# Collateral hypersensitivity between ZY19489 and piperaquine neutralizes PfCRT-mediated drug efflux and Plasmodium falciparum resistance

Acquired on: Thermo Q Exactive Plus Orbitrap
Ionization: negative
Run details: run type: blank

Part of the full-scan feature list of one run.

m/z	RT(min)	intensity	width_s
239.129	0.17	9.4e4	6
157.127	0.19	8.9e4	3
157.121	0.19	7.8e4	2
239.129	0.44	1.1e5	23
225.114	0.44	6.9e4	11
121.031	0.52	5.1e4	86
239.129	0.61	9.4e4	2
225.114	0.70	6.6e4	12
225.114	0.77	6.8e4	11
202.988	0.88	4.6e5	9
187.010	0.88	6.2e4	7
201.026	0.89	3.0e5	7
374.993	0.89	9.5e4	6
220.996	0.89	5.4e4	9
299.007	0.92	4.5e5	7
283.029	0.92	5.7e4	6
366.994	0.93	5.9e4	7
127.001	0.94	3.0e5	9
381.010	0.94	1.5e5	6
284.991	0.94	1.4e5	9
219.143	0.94	7.6e4	5
305.024	0.95	2.4e5	5
209.005	0.95	1.5e5	8
169.048	0.95	1.3e5	9
387.027	0.95	7.7e4	5
291.008	0.97	1.1e5	6
225.114	1.02	7.6e4	12
250.166	1.09	4.9e5	9
225.114	1.13	7.3e4	4
300.128	1.14	8.3e4	18
308.208	1.19	4.5e5	78
248.187	1.19	1.5e5	179
115.077	1.20	5.6e5	404
239.129	1.22	1.3e5	53
160.936	1.30	2.7e5	19
159.939	1.30	7.0e4	19
225.114	1.33	8.1e4	24
309.212	1.33	6.7e4	70
285.046	1.34	5.9e4	8
181.065	1.34	5.6e4	8
